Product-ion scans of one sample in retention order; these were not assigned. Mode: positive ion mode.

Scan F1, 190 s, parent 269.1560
n	m/e	norm. int.
1	83.059	85
2	83.065	54
3	99.004	8
4	109.081	9
5	134.097	12
6	144.081	17
7	151.084	9
8	152.108	8
9	153.070	11
10	156.083	10
11	157.074	13
12	165.137	41
13	165.143	17
14	185.098	9
15	187.107	100
16	194.048	12
17	225.102	11
18	233.166	9

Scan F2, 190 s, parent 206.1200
n	m/e	norm. int.
1	91.055	19
2	107.075	17
3	108.039	14
4	108.045	25
5	119.059	23
6	121.088	23
7	122.095	100
8	123.098	15
9	134.067	24
10	145.066	20
11	145.089	16
12	148.073	26
13	148.113	17
14	148.120	37
15	149.111	13
16	160.078	16
17	174.024	12
18	178.084	18

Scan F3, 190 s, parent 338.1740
n	m/e	norm. int.
1	112.113	100
2	121.097	5
3	153.075	7
4	192.032	9
5	196.125	7
6	198.033	6
7	227.078	6
8	227.106	5
9	228.080	5
10	229.090	7
11	229.135	10
12	234.049	7
13	256.132	7
14	257.160	5
15	267.170	5
16	292.812	9
17	296.151	7
18	297.158	9

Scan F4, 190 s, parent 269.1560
n	m/e	norm. int.
1	83.060	100
2	83.066	37
3	112.110	19
4	122.064	10
5	123.095	19
6	139.045	14
7	151.080	10
8	165.081	17
9	165.139	45
10	165.152	12
11	166.144	9
12	169.015	10
13	169.081	13
14	187.106	51
15	187.115	79
16	208.142	21
17	209.125	10
18	233.170	19

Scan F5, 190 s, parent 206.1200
n	m/e	norm. int.
1	96.080	12
2	108.043	22
3	119.048	9
4	120.084	12
5	121.087	45
6	122.096	100
7	122.104	26
8	134.102	7
9	143.046	10
10	147.064	7
11	148.113	48
12	148.122	20
13	149.027	15
14	161.031	22
15	166.068	8
16	170.067	9
17	178.088	26
18	188.147	9

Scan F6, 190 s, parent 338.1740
n	m/e	norm. int.
1	110.105	10
2	112.113	100
3	113.115	8
4	116.076	8
5	128.072	13
6	137.119	7
7	140.144	7
8	183.122	10
9	193.100	8
10	227.079	9
11	236.124	14
12	250.152	7
13	252.061	8
14	256.129	7
15	293.206	7
16	302.134	8
17	322.138	7
18	338.178	13

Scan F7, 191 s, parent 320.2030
n	m/e	norm. int.
1	83.061	39
2	127.052	34
3	139.054	5
4	163.124	15
5	165.141	4
6	167.088	6
7	194.166	100
8	195.174	9
9	209.131	18
10	220.145	5
11	238.152	9
12	238.163	6
13	276.244	79
14	277.246	10

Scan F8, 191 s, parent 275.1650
n	m/e	norm. int.
1	55.052	10
2	83.085	10
3	97.071	12
4	100.114	14
5	104.071	100
6	112.112	49
7	112.119	28
8	117.069	16
9	126.121	18
10	135.052	9
11	146.100	9
12	148.080	23
13	148.095	85
14	159.120	12
15	170.092	11
16	189.060	9
17	194.118	11
18	257.092	9

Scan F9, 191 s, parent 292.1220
n	m/e	norm. int.
1	97.073	15
2	108.049	17
3	119.052	16
4	121.068	15
5	136.039	23
6	147.045	50
7	147.055	15
8	164.069	34
9	164.080	14
10	165.071	18
11	166.091	22
12	168.105	16
13	169.066	17
14	174.056	20
15	192.062	26
16	192.073	31
17	210.076	100
18	210.091	16

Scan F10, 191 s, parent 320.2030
n	m/e	norm. int.
1	83.061	41
2	112.111	4
3	127.044	6
4	127.053	19
5	139.048	6
6	163.126	11
7	165.141	10
8	178.159	8
9	180.161	7
10	194.166	100
11	195.178	13
12	209.131	5
13	210.156	5
14	239.078	4
15	276.242	48
16	276.261	6
17	277.247	12
18	302.221	6

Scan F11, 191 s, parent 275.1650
n	m/e	norm. int.
1	70.064	11
2	98.069	12
3	100.114	17
4	104.069	19
5	104.074	15
6	112.109	29
7	112.114	98
8	113.113	11
9	115.039	18
10	117.074	15
11	127.057	11
12	143.080	8
13	148.096	100
14	171.148	8
15	176.067	12
16	193.067	11
17	216.981	10
18	230.115	10

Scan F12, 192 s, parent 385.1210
n	m/e	norm. int.
1	100.112	58
2	112.115	100
3	122.101	28
4	126.130	24
5	128.149	25
6	130.068	28
7	149.025	49
8	149.031	36
9	202.085	25
10	206.129	68
11	213.090	27
12	229.099	26
13	229.121	28
14	242.096	24
15	253.198	31
16	254.011	27
17	367.196	26
18	369.115	24

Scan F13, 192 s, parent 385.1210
n	m/e	norm. int.
1	100.116	100
2	109.054	37
3	112.109	78
4	114.092	49
5	116.074	30
6	149.019	72
7	149.026	87
8	165.097	30
9	216.063	41
10	230.229	51
11	241.226	30
12	258.262	31
13	272.240	37
14	311.172	37
15	313.102	35
16	326.294	41
17	367.307	77
18	369.242	30

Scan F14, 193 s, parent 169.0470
n	m/e	norm. int.
1	77.040	6
2	80.020	6
3	82.078	6
4	93.059	5
5	99.083	5
6	111.008	6
7	115.054	100
8	116.062	6
9	127.042	4
10	127.053	6
11	128.062	5
12	140.053	8
13	141.056	6
14	141.070	5
15	142.049	5
16	142.067	37
17	167.058	15
18	167.065	4

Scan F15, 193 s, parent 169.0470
n	m/e	norm. int.
1	77.038	6
2	111.004	7
3	115.054	100
4	115.063	28
5	116.060	6
6	128.052	4
7	142.063	27
8	167.058	7

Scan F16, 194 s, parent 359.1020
n	m/e	norm. int.
1	70.067	26
2	110.074	19
3	112.114	100
4	116.071	37
5	149.028	40
6	155.085	19
7	193.077	21
8	219.027	20
9	226.196	31
10	230.097	31
11	234.099	31
12	248.116	100
13	254.082	39
14	255.011	20
15	277.091	23
16	314.169	19
17	341.161	38
18	341.190	22

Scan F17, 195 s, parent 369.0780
n	m/e	norm. int.
1	112.109	35
2	112.118	46
3	113.121	14
4	114.094	100
5	128.073	31
6	146.063	14
7	160.061	23
8	185.030	13
9	207.051	15
10	224.130	23
11	225.079	16
12	226.144	13
13	241.154	26
14	241.165	28
15	242.115	20
16	242.157	34
17	281.139	24
18	310.183	16

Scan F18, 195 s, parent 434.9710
n	m/e	norm. int.
1	161.108	44
2	167.035	52
3	167.043	78
4	198.139	48
5	204.978	83
6	287.110	39
7	305.121	39
8	305.180	63
9	306.162	39
10	313.092	39
11	329.117	52
12	332.143	40
13	333.229	42
14	389.282	51
15	395.095	100
16	399.203	41
17	417.123	55
18	418.144	61

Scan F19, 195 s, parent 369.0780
n	m/e	norm. int.
1	112.113	100
2	114.092	44
3	131.128	33
4	160.066	46
5	184.131	32
6	192.107	16
7	204.135	16
8	206.115	18
9	224.132	24
10	225.077	17
11	226.147	29
12	240.136	18
13	255.165	15
14	277.165	16
15	324.122	21
16	324.189	17
17	327.074	14
18	351.210	27

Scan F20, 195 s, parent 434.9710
n	m/e	norm. int.
1	100.116	46
2	112.112	100
3	112.117	42
4	137.049	60
5	142.134	48
6	173.076	47
7	197.031	70
8	204.978	57
9	219.059	48
10	234.166	45
11	257.104	42
12	261.727	79
13	272.062	44
14	409.195	50
15	417.172	58
16	417.220	49
17	418.163	63
18	426.690	42

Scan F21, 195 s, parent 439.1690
n	m/e	norm. int.
1	357.018	100
2	358.022	18
3	439.169	6

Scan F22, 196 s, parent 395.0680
n	m/e	norm. int.
1	72.045	16
2	83.083	19
3	112.113	56
4	145.059	15
5	163.006	24
6	169.097	23
7	178.098	29
8	181.064	18
9	198.082	17
10	217.081	17
11	219.060	100
12	219.076	84
13	220.096	16
14	234.110	28
15	253.061	19
16	274.055	20
17	298.114	31
18	360.194	19

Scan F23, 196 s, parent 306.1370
n	m/e	norm. int.
1	112.115	4
2	145.030	6
3	160.076	8
4	177.056	23
5	178.084	25
6	178.092	18
7	179.091	8
8	180.959	5
9	188.075	4
10	206.083	20
11	224.091	100
12	225.093	7
13	234.207	5

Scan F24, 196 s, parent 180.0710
n	m/e	norm. int.
1	65.038	17
2	77.039	55
3	79.052	39
4	79.057	31
5	81.069	100
6	91.057	45
7	93.067	28
8	93.072	32
9	107.089	23
10	109.101	33
11	134.065	19
12	134.097	18
13	135.076	19
14	135.084	26
15	139.056	18
16	140.052	26
17	152.062	25
18	162.095	21

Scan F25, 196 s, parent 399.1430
n	m/e	norm. int.
1	102.058	34
2	112.113	100
3	114.095	12
4	116.072	22
5	128.077	10
6	148.093	10
7	149.027	10
8	161.096	11
9	184.069	10
10	206.048	9
11	207.075	12
12	253.183	10
13	284.023	9
14	296.099	9
15	341.085	24
16	345.182	16
17	358.024	42
18	381.156	13

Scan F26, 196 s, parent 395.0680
n	m/e	norm. int.
1	127.069	23
2	149.034	24
3	185.099	27
4	210.088	25
5	219.062	100
6	219.077	56
7	220.101	20
8	234.085	34
9	236.056	23
10	252.177	25
11	263.171	23
12	284.124	20
13	296.094	24
14	333.131	20
15	353.151	23
16	377.111	27
17	378.163	21
18	379.156	22

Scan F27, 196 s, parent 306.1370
n	m/e	norm. int.
1	131.069	9
2	160.078	15
3	161.076	5
4	161.109	5
5	177.052	9
6	178.088	58
7	206.080	17
8	206.089	9
9	207.084	5
10	224.092	100
11	224.103	27
12	225.093	12

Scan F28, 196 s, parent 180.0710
n	m/e	norm. int.
1	67.053	20
2	67.059	21
3	77.036	12
4	79.054	52
5	79.061	22
6	81.070	100
7	91.057	54
8	93.070	82
9	105.073	10
10	109.099	14
11	109.109	13
12	110.061	18
13	117.066	15
14	117.072	9
15	134.061	10
16	135.088	20
17	152.112	10
18	154.064	22

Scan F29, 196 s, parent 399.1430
n	m/e	norm. int.
1	100.116	23
2	102.054	26
3	112.113	100
4	114.090	23
5	148.097	19
6	158.090	23
7	174.078	20
8	229.097	23
9	283.116	21
10	337.176	34
11	340.125	22
12	351.225	31
13	354.164	47
14	358.029	56
15	359.025	26
16	381.164	23
17	382.104	24
18	382.181	21

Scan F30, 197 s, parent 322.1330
n	m/e	norm. int.
1	129.071	7
2	165.071	5
3	167.087	37
4	182.047	8
5	193.068	8
6	211.076	41
7	229.087	100
8	230.087	6
9	230.099	7
10	258.116	6
11	304.117	6

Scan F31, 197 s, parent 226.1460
n	m/e	norm. int.
1	68.053	27
2	83.085	42
3	84.082	23
4	95.059	18
5	97.070	28
6	98.098	19
7	110.058	20
8	110.065	46
9	112.109	62
10	112.115	100
11	115.077	29
12	122.024	24
13	123.078	30
14	123.086	22
15	126.061	24
16	145.097	19
17	168.030	72
18	182.099	20

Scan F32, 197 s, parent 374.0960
n	m/e	norm. int.
1	91.051	10
2	91.059	35
3	98.104	8
4	112.112	26
5	112.118	12
6	124.040	100
7	134.066	8
8	152.070	11
9	152.077	8
10	170.068	10
11	204.976	9
12	244.868	8
13	258.210	8
14	275.082	13
15	289.130	9
16	293.131	7
17	357.133	13
18	357.208	16

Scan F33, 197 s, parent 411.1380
n	m/e	norm. int.
1	112.114	39
2	113.124	29
3	124.083	28
4	165.106	21
5	203.061	35
6	231.092	26
7	248.906	32
8	261.131	17
9	264.094	19
10	283.097	20
11	310.207	17
12	323.111	20
13	325.134	27
14	330.099	33
15	353.082	21
16	366.164	25
17	375.157	20
18	411.133	100

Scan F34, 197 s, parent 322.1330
n	m/e	norm. int.
1	129.070	4
2	167.086	30
3	168.090	5
4	175.040	5
5	193.067	6
6	211.074	39
7	211.083	14
8	229.086	100
9	230.089	10

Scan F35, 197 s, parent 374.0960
n	m/e	norm. int.
1	83.088	16
2	91.056	51
3	98.094	17
4	112.113	71
5	124.041	100
6	148.057	16
7	193.072	14
8	204.986	21
9	231.147	19
10	234.146	14
11	258.089	12
12	258.100	31
13	292.078	20
14	292.106	20
15	356.128	12
16	357.199	29
17	357.224	13
18	360.133	13

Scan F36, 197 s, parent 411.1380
n	m/e	norm. int.
1	112.112	100
2	124.080	53
3	203.046	51
4	203.065	44
5	228.159	44
6	238.107	38
7	238.144	39
8	313.064	66
9	329.031	37
10	333.073	36
11	341.119	32
12	348.160	32
13	353.073	35
14	359.149	33
15	365.143	66
16	365.164	61
17	393.127	56
18	393.194	35

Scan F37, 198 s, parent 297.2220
n	m/e	norm. int.
1	83.083	4
2	87.043	6
3	100.113	23
4	100.122	6
5	112.113	100
6	151.079	5
7	154.162	8
8	200.072	16
9	252.145	4
10	262.182	4

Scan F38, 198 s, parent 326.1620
n	m/e	norm. int.
1	83.086	6
2	100.110	7
3	104.059	8
4	112.113	100
5	166.098	6
6	167.085	8
7	185.066	7
8	204.982	49
9	209.124	13
10	211.147	6
11	221.111	7
12	228.069	20
13	244.115	8
14	245.113	8
15	308.127	7
16	309.092	8
17	309.210	10
18	326.160	22

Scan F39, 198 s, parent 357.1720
n	m/e	norm. int.
1	83.048	20
2	89.064	28
3	98.105	19
4	100.111	16
5	100.121	20
6	103.039	46
7	112.112	100
8	113.110	15
9	114.093	16
10	130.089	16
11	148.057	25
12	148.065	23
13	162.057	14
14	196.130	18
15	245.053	17
16	258.081	23
17	275.118	17
18	339.133	25

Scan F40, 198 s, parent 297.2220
n	m/e	norm. int.
1	83.085	5
2	100.114	25
3	112.113	100
4	113.119	4
5	154.158	5
6	180.101	6
7	200.071	17

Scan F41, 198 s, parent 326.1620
n	m/e	norm. int.
1	83.087	19
2	112.113	100
3	112.120	56
4	113.117	12
5	122.061	15
6	155.045	14
7	179.075	14
8	180.105	12
9	198.109	20
10	204.978	45
11	204.989	29
12	205.001	14
13	215.130	15
14	228.067	18
15	308.134	16
16	309.123	13
17	309.228	17
18	326.163	15

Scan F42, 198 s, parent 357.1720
n	m/e	norm. int.
1	83.046	21
2	102.057	23
3	103.036	53
4	112.111	100
5	112.118	68
6	113.116	23
7	114.095	34
8	130.048	29
9	133.082	28
10	148.060	29
11	175.098	26
12	239.102	21
13	275.113	20
14	286.109	18
15	287.095	27
16	339.138	33
17	340.078	17
18	340.188	19

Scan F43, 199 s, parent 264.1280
n	m/e	norm. int.
1	107.049	12
2	108.045	88
3	112.115	46
4	119.050	39
5	123.045	56
6	124.039	18
7	129.071	30
8	136.073	47
9	136.081	45
10	137.074	18
11	147.050	42
12	165.032	11
13	165.055	28
14	165.066	12
15	166.057	18
16	167.086	100
17	211.077	22
18	228.107	13

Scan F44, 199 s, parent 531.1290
n	m/e	norm. int.
1	126.136	18
2	172.079	14
3	195.076	12
4	201.111	12
5	288.107	15
6	296.044	16
7	333.088	12
8	347.071	13
9	365.146	100
10	366.130	12
11	366.153	16
12	413.140	12
13	467.487	24
14	487.173	12
15	513.142	13
16	514.157	19
17	514.174	12
18	522.193	14

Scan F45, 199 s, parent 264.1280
n	m/e	norm. int.
1	83.084	14
2	108.047	89
3	112.114	69
4	115.055	12
5	119.051	57
6	123.044	60
7	129.071	21
8	136.076	62
9	147.045	33
10	149.030	15
11	165.057	40
12	165.074	13
13	167.087	100
14	168.093	15
15	173.061	14
16	183.083	13
17	193.065	14
18	211.077	25

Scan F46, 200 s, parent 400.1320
n	m/e	norm. int.
1	74.061	18
2	102.055	91
3	112.075	46
4	112.118	29
5	128.069	28
6	130.086	18
7	148.098	100
8	149.020	24
9	158.086	53
10	176.095	13
11	176.104	14
12	207.066	73
13	257.161	13
14	288.111	14
15	321.140	12
16	354.161	21
17	359.024	15
18	400.127	33

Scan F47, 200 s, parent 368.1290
n	m/e	norm. int.
1	112.113	100
2	116.081	24
3	148.054	19
4	149.023	37
5	175.040	32
6	181.064	20
7	192.072	23
8	193.062	19
9	207.069	21
10	214.050	19
11	225.070	19
12	243.117	20
13	244.095	33
14	269.095	25
15	281.135	42
16	311.112	35
17	321.164	20
18	333.144	19

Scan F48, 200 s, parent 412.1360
n	m/e	norm. int.
1	97.069	34
2	112.111	100
3	112.122	54
4	113.118	55
5	172.157	36
6	206.115	37
7	266.096	34
8	280.120	35
9	281.088	69
10	296.088	38
11	299.087	44
12	313.059	49
13	331.071	36
14	376.123	37
15	394.211	43
16	395.123	38
17	395.146	57
18	412.133	82

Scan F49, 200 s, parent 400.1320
n	m/e	norm. int.
1	74.062	14
2	102.055	100
3	112.075	14
4	112.082	20
5	112.108	13
6	112.120	13
7	116.075	12
8	128.068	13
9	128.076	12
10	130.085	24
11	148.096	37
12	149.020	25
13	158.081	47
14	176.101	20
15	207.068	49
16	254.154	14
17	354.152	15
18	359.023	17

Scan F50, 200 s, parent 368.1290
n	m/e	norm. int.
1	70.069	39
2	88.045	23
3	112.113	100
4	175.042	38
5	209.077	26
6	224.098	28
7	247.097	22
8	251.148	26
9	252.156	27
10	253.119	31
11	269.114	22
12	281.134	79
13	305.198	24
14	323.160	28
15	350.165	34
16	351.141	40
17	351.167	23
18	351.188	24

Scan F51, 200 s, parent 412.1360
n	m/e	norm. int.
1	112.111	100
2	121.033	25
3	149.022	21
4	149.031	25
5	197.041	22
6	210.075	27
7	220.107	26
8	260.105	25
9	284.153	25
10	294.092	28
11	321.131	24
12	354.087	30
13	367.172	30
14	368.174	27
15	382.242	42
16	394.153	25
17	395.124	34
18	395.162	22

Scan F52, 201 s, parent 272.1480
n	m/e	norm. int.
1	97.067	21
2	110.076	19
3	112.111	76
4	112.118	39
5	113.116	18
6	119.050	45
7	125.058	87
8	126.089	14
9	127.098	63
10	143.068	21
11	147.045	100
12	154.084	35
13	154.094	15
14	155.096	15
15	172.096	23
16	213.104	27
17	213.111	33
18	255.071	16

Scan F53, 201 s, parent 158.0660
n	m/e	norm. int.
1	103.059	16
2	115.048	14
3	115.055	50
4	115.065	21
5	116.056	11
6	116.063	18
7	117.055	11
8	117.061	12
9	117.078	10
10	119.098	9
11	128.048	19
12	130.063	31
13	142.064	39
14	142.071	21
15	143.069	100
16	143.079	67
17	144.058	15
18	144.078	24

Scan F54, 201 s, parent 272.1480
n	m/e	norm. int.
1	83.085	24
2	83.091	23
3	110.070	23
4	112.111	100
5	112.124	38
6	115.078	20
7	125.055	31
8	125.062	47
9	127.097	25
10	128.063	18
11	140.960	19
12	143.070	53
13	147.042	65
14	147.051	22
15	154.086	57
16	155.090	18
17	172.103	26
18	213.102	19

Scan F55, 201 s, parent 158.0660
n	m/e	norm. int.
1	80.017	4
2	92.059	6
3	103.055	7
4	115.052	15
5	115.058	11
6	116.061	7
7	116.069	5
8	117.060	19
9	128.050	8
10	129.070	8
11	130.073	6
12	142.071	7
13	143.073	100
14	144.072	8

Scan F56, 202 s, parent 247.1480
n	m/e	norm. int.
1	69.044	21
2	69.050	6
3	107.072	11
4	121.096	6
5	151.123	5
6	165.073	6
7	165.102	55
8	166.086	100
9	167.080	8
10	167.087	11
11	211.082	6
12	247.145	5

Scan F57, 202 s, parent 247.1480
n	m/e	norm. int.
1	69.046	21
2	107.074	7
3	165.102	31
4	166.087	100

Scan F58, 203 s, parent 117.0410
n	m/e	norm. int.
1	58.068	7
2	77.042	14
3	89.039	10
4	91.055	73
5	92.058	5
6	115.055	100

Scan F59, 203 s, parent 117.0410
n	m/e	norm. int.
1	58.068	7
2	77.040	28
3	89.036	6
4	89.043	14
5	91.053	44
6	92.059	5
7	115.055	100

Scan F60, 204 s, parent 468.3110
n	m/e	norm. int.
1	58.037	9
2	112.113	10
3	112.119	9
4	114.100	9
5	169.071	16
6	198.047	9
7	210.040	9
8	224.163	43
9	233.096	9
10	252.069	10
11	258.133	100
12	267.140	9
13	271.149	11
14	353.871	10
15	387.139	9
16	392.110	13
17	405.129	12
18	468.305	9

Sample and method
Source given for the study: cover crops
Preparation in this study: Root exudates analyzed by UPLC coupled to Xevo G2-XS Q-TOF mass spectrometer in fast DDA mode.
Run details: material: root exudate
Project: CoverCrop RootExudates LCMS/MS DDA
Tags: cover crops
